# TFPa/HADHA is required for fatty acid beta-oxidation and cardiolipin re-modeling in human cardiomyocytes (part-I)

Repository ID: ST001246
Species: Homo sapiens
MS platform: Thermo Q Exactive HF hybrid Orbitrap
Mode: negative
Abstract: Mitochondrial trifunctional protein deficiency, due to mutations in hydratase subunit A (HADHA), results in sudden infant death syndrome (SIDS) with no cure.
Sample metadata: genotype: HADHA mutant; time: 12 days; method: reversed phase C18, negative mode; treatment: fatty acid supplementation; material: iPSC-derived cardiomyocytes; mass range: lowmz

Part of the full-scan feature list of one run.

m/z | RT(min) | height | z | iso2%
341.223 | 3.10 | 8.9e5 | - | -
379.252 | 3.10 | 8.3e5 | - | -
468.315 | 3.10 | 7.5e5 | - | -
118.040 | 3.10 | 5.5e5 | - | -
184.043 | 3.10 | 5.3e5 | 1 | -
473.283 | 3.10 | 5.3e5 | - | -
130.040 | 3.10 | 4.8e5 | - | -
381.312 | 3.10 | 3.6e5 | - | -
423.226 | 3.10 | 2.9e5 | - | -
383.190 | 3.10 | 1.4e5 | - | -
635.291 | 3.11 | 1.5e6 | 1 | -
284.579 | 3.11 | 7.4e5 | - | -
281.958 | 3.11 | 7.1e5 | - | -
277.532 | 3.11 | 5.0e5 | - | -
289.176 | 3.11 | 4.2e5 | - | -
698.287 | 3.11 | 3.1e5 | - | -
671.268 | 3.11 | 3.1e5 | - | -
729.627 | 3.11 | 3.0e5 | - | -
343.220 | 3.11 | 3.0e5 | - | -
139.006 | 3.12 | 8.1e5 | - | -
671.521 | 3.12 | 6.4e5 | - | -
220.020 | 3.12 | 5.1e5 | - | -
284.358 | 3.12 | 4.0e5 | - | -
319.241 | 3.12 | 3.2e5 | - | -
141.019 | 3.12 | 1.5e5 | - | -
298.130 | 3.12 | 1.4e5 | - | -
359.296 | 3.13 | 7.8e5 | 1 | -
343.286 | 3.13 | 2.7e5 | - | -
104.330 | 3.14 | 5.2e5 | - | -
492.363 | 3.14 | 5.1e5 | - | -
450.315 | 3.14 | 4.1e5 | - | -
114.935 | 3.14 | 3.2e5 | - | -
119.946 | 3.15 | 4.8e5 | - | -
104.333 | 3.15 | 2.4e5 | - | -
241.217 | 3.15 | 2.3e5 | - | -
210.059 | 3.15 | 2.2e5 | - | -
143.990 | 3.15 | 1.5e5 | - | -
133.051 | 3.15 | 1.3e5 | - | -
642.415 | 3.16 | 1.4e5 | - | -
146.965 | 3.16 | 1.4e6 | - | -
134.894 | 3.16 | 3.2e5 | - | -
198.059 | 3.16 | 1.6e5 | - | -
156.056 | 3.16 | 1.6e5 | - | -
115.075 | 3.16 | 1.3e5 | - | -
509.331 | 3.17 | 1.2e6 | 1 | -
212.018 | 3.17 | 8.0e5 | - | -
744.425 | 3.17 | 3.3e5 | - | -
698.418 | 3.17 | 2.5e5 | - | -
135.035 | 3.17 | 1.4e5 | - | -
734.396 | 3.18 | 2.9e5 | - | -
121.943 | 3.18 | 1.6e5 | - | -
109.040 | 3.19 | 3.9e5 | - | -
243.953 | 3.19 | 1.7e5 | - | -
145.051 | 3.19 | 1.5e5 | - | -
212.065 | 3.20 | 7.4e5 | - | -
344.135 | 3.20 | 4.5e5 | - | -
473.284 | 3.21 | 3.2e5 | - | -
316.104 | 3.21 | 3.0e5 | - | -
269.088 | 3.21 | 2.9e5 | - | -
139.006 | 3.22 | 1.4e6 | - | -
159.975 | 3.22 | 1.3e6 | - | -
359.296 | 3.22 | 1.3e6 | - | -
101.933 | 3.22 | 1.1e6 | - | -
311.169 | 3.22 | 1.0e6 | - | -
217.003 | 3.22 | 9.7e5 | - | -
420.296 | 3.22 | 7.8e5 | - | -
202.987 | 3.22 | 5.8e5 | - | -
613.542 | 3.22 | 5.2e5 | - | -
156.980 | 3.22 | 5.1e5 | - | -
234.976 | 3.22 | 3.4e5 | - | -
104.832 | 3.22 | 2.3e5 | - | -
381.009 | 3.22 | 2.0e5 | - | -
293.176 | 3.23 | 1.3e6 | - | -
104.583 | 3.23 | 1.1e6 | - | -
418.173 | 3.23 | 8.0e5 | - | -
419.679 | 3.23 | 7.9e5 | - | -
117.927 | 3.23 | 5.6e5 | - | -
407.106 | 3.23 | 5.2e5 | - | -
181.009 | 3.23 | 3.7e5 | - | -
246.981 | 3.23 | 3.2e5 | - | -
464.330 | 3.23 | 1.2e6 | - | -
244.065 | 3.23 | 1.1e6 | - | -
339.200 | 3.23 | 5.5e5 | - | -
435.347 | 3.23 | 2.9e5 | - | -
449.313 | 3.24 | 1.3e6 | 1 | -
378.276 | 3.24 | 1.0e6 | - | -
304.246 | 3.24 | 4.1e5 | - | -
481.331 | 3.25 | 4.0e5 | - | -
212.129 | 3.25 | 6.5e5 | - | -
212.132 | 3.26 | 7.3e5 | - | -
445.369 | 3.26 | 1.9e5 | - | -
116.927 | 3.28 | 1.2e6 | - | -
119.946 | 3.28 | 4.7e5 | - | -
379.269 | 3.28 | 1.4e5 | - | -
313.079 | 3.28 | 1.5e6 | 1 | 16
146.965 | 3.28 | 1.4e6 | - | -
165.040 | 3.28 | 6.2e5 | - | -
239.059 | 3.28 | 3.3e5 | - | -
443.338 | 3.28 | 3.0e5 | - | -
655.160 | 3.28 | 2.4e5 | - | -
297.047 | 3.28 | 1.8e5 | - | -
385.311 | 3.29 | 5.3e5 | - | -
389.291 | 3.29 | 2.0e5 | - | -
457.317 | 3.29 | 1.7e5 | - | -
143.990 | 3.29 | 1.4e5 | - | -
297.280 | 3.30 | 3.7e5 | 1 | -
393.295 | 3.30 | 3.2e5 | - | -
121.943 | 3.30 | 1.5e5 | - | -
127.000 | 3.32 | 9.9e5 | 1 | -
116.971 | 3.32 | 2.4e5 | - | -
243.953 | 3.32 | 2.3e5 | - | -
212.055 | 3.32 | 2.2e5 | - | -
211.226 | 3.32 | 1.5e5 | - | -
188.971 | 3.32 | 1.3e5 | - | -
212.131 | 3.35 | 7.5e5 | - | -
112.984 | 3.36 | 2.7e5 | - | -
789.473 | 3.36 | 1.4e5 | - | -
815.489 | 3.37 | 3.9e5 | 1 | -
212.059 | 3.38 | 2.9e5 | - | -
116.971 | 3.39 | 2.1e5 | - | -
903.465 | 3.39 | 1.3e5 | 2 | -
297.280 | 3.40 | 1.2e6 | 1 | -
212.134 | 3.40 | 6.6e5 | - | -
791.488 | 3.40 | 6.1e5 | 1 | -
1123.677 | 3.40 | 1.8e5 | 1 | -
420.323 | 3.40 | 1.5e5 | - | -
483.312 | 3.40 | 2.8e5 | - | -
107.024 | 3.40 | 2.4e5 | - | -
279.233 | 3.40 | 1.9e5 | - | -
461.249 | 3.40 | 1.7e5 | 2 | -
108.019 | 3.40 | 1.4e5 | - | -
923.507 | 3.41 | 1.9e5 | - | -
282.252 | 3.41 | 1.5e5 | - | -
765.473 | 3.42 | 7.4e5 | 1 | -
721.400 | 3.42 | 3.0e5 | - | -
720.898 | 3.42 | 2.0e5 | - | -
119.024 | 3.43 | 2.6e5 | - | -
461.364 | 3.43 | 2.0e5 | - | -
694.467 | 3.44 | 4.1e5 | 1 | -
212.097 | 3.44 | 1.5e5 | - | -
463.380 | 3.44 | 1.4e5 | - | -
212.132 | 3.45 | 8.0e5 | - | -
212.049 | 3.45 | 1.5e5 | - | -
212.022 | 3.45 | 3.4e5 | - | -
122.035 | 3.45 | 2.0e5 | - | -
741.473 | 3.46 | 9.6e5 | 1 | 12
431.338 | 3.46 | 6.5e5 | 1 | -
212.056 | 3.48 | 2.5e5 | - | -
841.504 | 3.49 | 1.2e6 | 1 | 13
397.332 | 3.49 | 2.0e5 | - | -
212.015 | 3.50 | 6.6e5 | 1 | -
212.926 | 3.51 | 2.3e5 | - | -
387.312 | 3.51 | 2.1e5 | - | -
146.965 | 3.51 | 9.9e5 | - | -
401.327 | 3.51 | 9.1e5 | 1 | -
425.307 | 3.51 | 2.7e5 | - | -
423.327 | 3.51 | 1.5e5 | - | -
127.000 | 3.52 | 9.3e5 | - | -
142.040 | 3.52 | 2.0e5 | - | -
519.406 | 3.53 | 2.8e5 | 1 | -
767.488 | 3.54 | 8.4e5 | 1 | 12
875.462 | 3.55 | 1.5e5 | 1 | -
116.933 | 3.55 | 1.5e5 | - | -
607.422 | 3.56 | 1.2e6 | 1 | 11
212.019 | 3.56 | 8.1e5 | - | -
583.378 | 3.56 | 5.7e5 | 1 | 37
212.128 | 3.56 | 4.8e5 | - | -
899.507 | 3.56 | 3.0e5 | 1 | -
791.488 | 3.56 | 2.3e5 | - | -
610.397 | 3.56 | 1.8e5 | - | -
593.407 | 3.57 | 4.0e5 | 1 | -
393.284 | 3.57 | 3.3e5 | 1 | -
679.318 | 3.57 | 3.1e5 | 1 | -
431.140 | 3.57 | 1.6e5 | - | -
423.291 | 3.57 | 1.5e5 | 1 | -
443.248 | 3.57 | 4.2e5 | 1 | -
491.375 | 3.57 | 3.0e5 | 1 | -
146.965 | 3.58 | 1.1e6 | - | -
115.919 | 3.58 | 1.1e6 | - | -
212.093 | 3.58 | 2.5e5 | - | -
728.488 | 3.58 | 1.6e5 | - | -
743.487 | 3.59 | 1.3e6 | 1 | 11
742.505 | 3.59 | 4.7e5 | - | -
844.522 | 3.59 | 4.0e5 | - | -
875.507 | 3.60 | 2.9e5 | 1 | -
829.489 | 3.60 | 1.8e5 | - | -
212.052 | 3.60 | 1.4e5 | - | -
638.420 | 3.61 | 6.7e5 | 1 | -
118.040 | 3.61 | 5.0e5 | - | -
851.463 | 3.61 | 2.0e5 | - | -
212.927 | 3.62 | 1.9e5 | - | -
548.378 | 3.62 | 1.4e5 | 1 | -
396.348 | 3.63 | 3.3e5 | 1 | -
819.519 | 3.63 | 1.2e6 | 1 | 16
116.927 | 3.63 | 1.0e6 | - | -
867.520 | 3.63 | 4.0e5 | 1 | -
136.891 | 3.63 | 3.5e5 | - | -
122.035 | 3.63 | 2.2e5 | - | -
107.024 | 3.63 | 1.8e5 | - | -
118.004 | 3.63 | 1.7e5 | - | -
507.376 | 3.63 | 1.6e5 | - | -
493.359 | 3.63 | 1.5e5 | - | -
431.338 | 3.63 | 1.5e5 | - | -
298.130 | 3.63 | 1.4e5 | - | -
134.894 | 3.64 | 8.3e5 | - | -
419.320 | 3.64 | 5.1e5 | - | -
459.327 | 3.64 | 4.7e5 | 1 | -
851.507 | 3.64 | 4.1e5 | 1 | 7
387.327 | 3.64 | 3.3e5 | 1 | -
827.463 | 3.64 | 1.8e5 | 1 | -
132.019 | 3.65 | 4.5e5 | - | -
115.920 | 3.66 | 1.2e6 | - | -
313.079 | 3.66 | 8.5e5 | 1 | -
239.059 | 3.66 | 5.3e5 | - | -
729.179 | 3.66 | 2.9e5 | 1 | 62
166.040 | 3.66 | 2.1e5 | - | -
223.028 | 3.66 | 1.6e5 | - | -
717.473 | 3.66 | 1.6e5 | - | -
149.009 | 3.66 | 1.3e5 | - | -
855.505 | 3.67 | 6.6e5 | 1 | 13
905.520 | 3.67 | 3.8e5 | 1 | -
122.035 | 3.67 | 1.8e5 | - | -
805.489 | 3.68 | 2.4e5 | 1 | -
133.013 | 3.68 | 1.7e5 | - | -
212.016 | 3.69 | 7.4e5 | - | -
583.348 | 3.70 | 2.3e5 | 2 | -
212.097 | 3.70 | 1.4e5 | - | -
116.927 | 3.71 | 9.3e5 | - | -
212.020 | 3.71 | 7.2e5 | - | -
421.309 | 3.71 | 4.3e5 | 1 | 34
546.393 | 3.71 | 1.8e5 | - | -
493.359 | 3.71 | 1.7e5 | - | -
925.523 | 3.71 | 1.5e5 | - | -
303.233 | 3.72 | 1.4e5 | - | -
675.390 | 3.73 | 1.4e5 | - | -
881.520 | 3.73 | 1.2e6 | 1 | 15
116.927 | 3.73 | 1.1e6 | - | -
869.535 | 3.73 | 4.7e5 | 1 | 18
211.227 | 3.73 | 2.4e5 | - | -
832.508 | 3.73 | 1.9e5 | - | -
434.338 | 3.73 | 1.7e5 | - | -
479.374 | 3.73 | 1.5e5 | - | -
148.051 | 3.74 | 1.8e5 | - | -
121.040 | 3.75 | 2.2e5 | - | -
111.019 | 3.75 | 1.4e5 | - | -
106.040 | 3.76 | 5.2e5 | - | -
211.230 | 3.76 | 1.6e5 | - | -
1152.209 | 3.79 | 5.9e5 | 1 | -
857.519 | 3.79 | 3.7e5 | 1 | 20
425.306 | 3.79 | 3.6e5 | 1 | -
757.917 | 3.79 | 2.9e5 | 2 | -
128.080 | 3.79 | 2.1e5 | - | -
1180.685 | 3.79 | 1.9e5 | 2 | -
135.035 | 3.79 | 1.8e5 | - | -
1162.698 | 3.79 | 1.6e5 | 2 | -
208.351 | 3.79 | 1.5e5 | - | -
1173.689 | 3.79 | 1.4e5 | 1 | -
212.018 | 3.79 | 8.2e5 | - | -
139.006 | 3.79 | 4.3e5 | - | -
719.488 | 3.79 | 3.7e5 | 1 | -
127.968 | 3.79 | 3.3e5 | - | -
158.938 | 3.79 | 2.0e5 | - | -
122.035 | 3.80 | 2.3e5 | - | -
508.350 | 3.80 | 2.2e5 | - | -
919.444 | 3.80 | 2.1e5 | - | -
178.061 | 3.80 | 1.7e5 | - | -
128.034 | 3.80 | 1.3e5 | - | -
311.169 | 3.81 | 1.7e5 | - | -
389.291 | 3.81 | 1.4e5 | - | -
805.489 | 3.82 | 3.5e5 | 1 | -
212.021 | 3.82 | 6.6e5 | - | -
363.327 | 3.83 | 9.6e5 | 1 | -
146.965 | 3.84 | 5.0e5 | - | -
778.516 | 3.84 | 4.4e5 | 1 | -
777.578 | 3.84 | 4.1e5 | 1 | -
907.536 | 3.84 | 2.2e5 | 1 | -
212.130 | 3.85 | 8.1e5 | 1 | -
112.984 | 3.85 | 2.1e5 | - | -
134.893 | 3.86 | 7.2e5 | - | -
869.535 | 3.86 | 3.4e5 | 1 | -
831.505 | 3.88 | 9.7e5 | 1 | 14
877.523 | 3.88 | 5.4e5 | 1 | -
895.446 | 3.88 | 3.7e5 | 1 | -
198.880 | 3.88 | 1.8e5 | - | -
863.507 | 3.88 | 1.7e5 | 1 | -
134.894 | 3.88 | 1.5e6 | - | -
822.539 | 3.88 | 1.2e6 | - | -
881.521 | 3.88 | 5.9e5 | 1 | -
853.479 | 3.88 | 2.1e5 | 1 | 42
880.496 | 3.88 | 1.9e5 | - | -
834.588 | 3.88 | 1.7e5 | 1 | -
509.384 | 3.88 | 1.3e5 | - | -
112.984 | 3.90 | 2.0e5 | - | -
823.542 | 3.91 | 4.1e5 | 1 | -
915.601 | 3.91 | 2.2e5 | - | -
461.364 | 3.91 | 1.4e5 | - | -
118.040 | 3.92 | 4.4e5 | - | -
829.479 | 3.92 | 2.2e5 | - | -
839.507 | 3.92 | 2.0e5 | 1 | -
135.894 | 3.92 | 1.8e5 | - | -
853.522 | 3.92 | 6.2e5 | 1 | -
1153.722 | 3.92 | 2.3e5 | 1 | -
212.927 | 3.92 | 2.2e5 | - | -
211.227 | 3.92 | 2.1e5 | - | -
192.885 | 3.92 | 1.5e5 | - | -
871.445 | 3.93 | 6.9e5 | 1 | -
442.398 | 3.93 | 3.6e5 | 1 | -
192.880 | 3.93 | 2.6e5 | - | -
694.504 | 3.93 | 2.4e5 | 1 | -
895.446 | 3.94 | 1.7e5 | - | -
806.499 | 3.95 | 2.1e5 | - | -
907.536 | 3.95 | 1.4e6 | 1 | 19
212.015 | 3.95 | 6.5e5 | - | -
831.506 | 3.96 | 3.9e5 | - | -
136.891 | 3.96 | 3.6e5 | - | -
933.553 | 3.96 | 2.9e5 | 1 | -
135.894 | 3.96 | 1.7e5 | - | -
845.536 | 3.97 | 6.6e5 | 1 | -
389.343 | 3.97 | 3.6e5 | 1 | -
325.311 | 3.97 | 1.8e5 | - | -
279.233 | 3.97 | 1.7e5 | - | -
212.093 | 3.98 | 2.6e5 | - | -
114.935 | 3.98 | 2.4e5 | - | -
212.132 | 3.98 | 8.2e5 | 1 | -
118.040 | 3.98 | 4.0e5 | - | -
445.354 | 3.98 | 2.5e5 | - | -
775.563 | 3.98 | 1.7e5 | - | -
198.059 | 3.98 | 1.6e5 | - | -
304.243 | 3.98 | 1.6e5 | - | -
939.523 | 3.99 | 1.2e6 | 1 | -
212.065 | 3.99 | 9.2e5 | - | -
808.508 | 3.99 | 8.5e5 | 1 | -
871.551 | 3.99 | 7.7e5 | 1 | 17
957.445 | 3.99 | 7.3e5 | 1 | 23
847.551 | 3.99 | 6.7e5 | 1 | -
590.420 | 3.99 | 6.1e5 | 1 | -
214.380 | 3.99 | 5.0e5 | - | -
925.508 | 3.99 | 4.0e5 | 1 | -
493.359 | 3.99 | 3.9e5 | 1 | -
832.513 | 3.99 | 3.6e5 | - | -
214.386 | 3.99 | 2.6e5 | - | -
214.631 | 3.99 | 2.5e5 | - | -
459.369 | 3.99 | 2.2e5 | - | -
459.327 | 3.99 | 2.1e5 | - | -
915.479 | 3.99 | 1.9e5 | 1 | 25
420.323 | 3.99 | 1.9e5 | - | -
369.159 | 3.99 | 1.6e5 | - | -
473.283 | 3.99 | 1.5e5 | - | -
214.637 | 3.99 | 1.3e5 | - | -
139.006 | 4.00 | 3.9e5 | - | -
339.200 | 4.00 | 1.4e5 | - | -
208.353 | 4.01 | 1.5e5 | - | -
156.011 | 4.01 | 4.8e5 | - | -
425.364 | 4.01 | 1.4e5 | - | -
212.052 | 4.02 | 1.4e5 | - | -
658.401 | 4.02 | 1.4e5 | - | -
782.499 | 4.03 | 8.0e5 | 1 | -
951.523 | 4.03 | 1.7e5 | 1 | -
211.227 | 4.03 | 1.6e5 | - | -
212.019 | 4.04 | 8.3e5 | 1 | -
965.539 | 4.04 | 5.2e5 | 1 | -
212.925 | 4.04 | 1.9e5 | - | -
359.154 | 4.04 | 1.7e5 | - | -
465.327 | 4.04 | 1.5e5 | - | -
983.461 | 4.05 | 8.5e5 | 1 | 27
212.129 | 4.05 | 7.2e5 | - | -
732.483 | 4.05 | 4.9e5 | - | -
220.884 | 4.05 | 4.8e5 | - | -
220.891 | 4.05 | 2.5e5 | - | -
221.135 | 4.05 | 2.4e5 | - | -
921.460 | 4.05 | 2.0e5 | 1 | -
898.464 | 4.05 | 1.4e5 | - | -
719.536 | 4.05 | 4.9e5 | 1 | -
313.079 | 4.07 | 3.6e5 | - | -
241.056 | 4.07 | 1.4e5 | - | -
212.086 | 4.07 | 9.6e5 | - | -
165.040 | 4.07 | 9.2e5 | - | -
223.028 | 4.07 | 5.0e5 | - | -
803.198 | 4.07 | 2.6e5 | 1 | 51
897.460 | 4.07 | 2.2e5 | - | -
240.058 | 4.07 | 2.2e5 | - | -
733.488 | 4.07 | 1.9e5 | - | -
166.040 | 4.07 | 1.4e5 | - | -
619.297 | 4.08 | 7.6e5 | 1 | -
141.000 | 4.08 | 5.4e5 | - | -
760.513 | 4.08 | 4.7e5 | 1 | -
666.451 | 4.08 | 1.4e5 | - | -
212.056 | 4.09 | 2.3e5 | - | -
114.935 | 4.09 | 2.2e5 | - | -
212.016 | 4.10 | 7.1e5 | - | -
212.129 | 4.10 | 6.2e5 | - | -
345.316 | 4.10 | 2.1e5 | - | -
758.499 | 4.11 | 1.3e6 | 1 | -
407.296 | 4.11 | 5.3e5 | 1 | -
874.570 | 4.11 | 1.8e5 | - | -
830.497 | 4.11 | 1.8e5 | - | -
780.481 | 4.11 | 1.7e5 | - | -
847.551 | 4.11 | 8.3e5 | - | -
769.504 | 4.11 | 6.7e5 | 1 | -
118.040 | 4.11 | 4.4e5 | - | -
